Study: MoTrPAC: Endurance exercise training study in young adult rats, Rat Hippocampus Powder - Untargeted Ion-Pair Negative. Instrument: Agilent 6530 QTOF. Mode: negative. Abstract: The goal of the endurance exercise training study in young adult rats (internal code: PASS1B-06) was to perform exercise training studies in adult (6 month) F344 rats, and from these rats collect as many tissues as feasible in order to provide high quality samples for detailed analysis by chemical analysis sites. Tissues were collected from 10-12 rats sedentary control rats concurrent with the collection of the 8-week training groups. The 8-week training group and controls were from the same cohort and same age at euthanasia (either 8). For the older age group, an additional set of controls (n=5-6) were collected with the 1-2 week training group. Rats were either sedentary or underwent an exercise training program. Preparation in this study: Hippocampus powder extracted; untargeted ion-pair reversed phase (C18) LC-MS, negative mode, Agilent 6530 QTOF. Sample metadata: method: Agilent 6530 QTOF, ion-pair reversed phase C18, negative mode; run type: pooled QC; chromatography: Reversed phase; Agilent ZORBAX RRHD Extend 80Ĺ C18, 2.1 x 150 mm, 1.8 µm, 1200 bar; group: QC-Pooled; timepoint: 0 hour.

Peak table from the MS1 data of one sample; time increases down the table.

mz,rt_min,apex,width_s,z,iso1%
923.552,16.29,1.0e3,13,-,-
435.289,16.31,3.6e3,7,1,24
634.271,16.31,2.8e3,9,-,-
1059.160,16.31,1.5e3,11,-,-
269.248,16.31,1.3e3,7,-,-
578.353,16.31,1.0e3,6,-,-
569.357,16.34,1.1e3,10,-,-
995.971,16.34,9.9e2,34,-,-
882.510,16.36,1.3e3,12,-,-
898.508,16.38,1.4e3,19,-,-
387.025,16.38,1.3e3,9,-,-
891.535,16.38,1.2e3,23,1,85
444.316,16.39,2.5e3,7,1,35
492.320,16.39,1.9e3,12,-,-
410.162,16.39,1.3e3,32,-,-
859.510,16.39,1.2e3,24,-,-
604.364,16.41,3.2e3,7,1,34
283.264,16.41,1.0e3,10,-,-
822.610,16.43,2.6e3,59,-,-
1049.011,16.43,2.0e3,6,2,73
443.246,16.43,1.2e3,6,-,-
826.485,16.43,1.2e3,10,-,-
389.266,16.43,1.1e3,9,-,-
495.301,16.43,1.1e3,19,-,-
391.289,16.43,9.9e2,7,-,-
307.263,16.44,2.5e3,8,-,-
931.524,16.44,1.7e3,22,-,-
828.501,16.44,1.1e3,41,-,-
491.325,16.44,9.7e2,43,-,-
307.265,16.46,2.4e3,9,-,-
913.580,16.46,1.9e3,6,1,63
889.522,16.48,2.2e3,14,-,-
861.509,16.48,1.7e3,8,1,67
824.610,16.48,1.2e3,9,-,-
467.289,16.48,1.1e3,13,-,-
357.280,16.49,1.2e3,11,-,-
852.504,16.49,1.2e3,46,1,48
870.555,16.49,1.1e3,16,-,-
854.515,16.51,1.1e3,18,1,59
890.527,16.53,1.7e3,14,-,-
810.491,16.53,1.1e3,30,-,-
1083.025,16.54,3.9e3,9,2,115
1115.502,16.54,3.1e3,10,2,116
1094.015,16.54,2.5e3,9,2,105
1157.988,16.54,1.9e3,9,2,116
269.248,16.54,1.8e3,9,-,-
1136.505,16.58,1.0e3,7,2,101
826.017,16.58,1.0e3,27,-,-
830.518,16.59,1.4e3,26,-,-
935.549,16.61,1.2e3,11,1,52
459.329,16.63,1.6e3,6,-,-
748.485,16.64,1.6e3,10,-,-
962.542,16.64,1.3e3,49,-,-
929.112,16.64,1.2e3,42,-,-
992.520,16.66,9.8e2,21,-,-
822.605,16.68,3.5e3,23,-,-
826.491,16.68,1.3e3,30,-,-
572.312,16.68,1.1e3,12,-,-
390.000,16.69,1.4e3,24,-,-
888.564,16.71,1.4e3,61,-,-
835.512,16.71,1.3e3,15,1,81
824.472,16.71,9.9e2,27,-,-
417.323,16.73,2.5e3,10,1,39
544.281,16.73,1.9e3,27,-,-
891.535,16.74,2.0e3,32,1,55
963.492,16.74,1.5e3,27,1,39
935.535,16.74,1.2e3,21,-,-
496.309,16.74,1.0e3,50,-,-
1020.489,16.76,1.1e3,7,-,-
931.539,16.78,1.2e3,18,-,-
899.534,16.78,1.2e3,14,-,-
704.573,16.79,1.3e3,7,-,-
852.501,16.79,1.2e3,15,-,-
1047.514,16.79,1.2e3,7,-,-
1072.032,16.79,1.0e3,9,-,-
494.330,16.81,1.8e3,20,-,-
880.519,16.81,1.7e3,47,-,-
1019.491,16.81,1.5e3,26,-,-
636.009,16.81,1.2e3,22,-,-
805.566,16.81,1.1e3,8,-,-
458.331,16.83,1.9e3,7,-,-
746.611,16.84,1.3e3,16,-,-
851.537,16.84,1.1e3,33,-,-
794.542,16.86,3.9e3,43,-,-
1083.024,16.86,1.5e3,15,-,-
763.540,16.86,1.2e3,20,-,-
513.992,16.86,1.1e3,22,-,-
706.551,16.86,1.1e3,15,1,68
991.521,16.86,9.7e2,26,-,-
847.564,16.88,1.5e3,23,-,-
917.548,16.88,1.4e3,37,-,-
874.580,16.88,1.1e3,13,-,-
1101.709,16.88,1.1e3,8,-,-
933.542,16.89,1.5e3,23,-,-
484.277,16.89,1.4e3,11,-,-
1094.519,16.89,1.1e3,13,-,-
1133.445,16.89,9.9e2,39,-,-
850.535,16.91,1.9e3,42,-,-
928.539,16.91,1.5e3,33,-,-
819.548,16.93,2.6e3,7,-,-
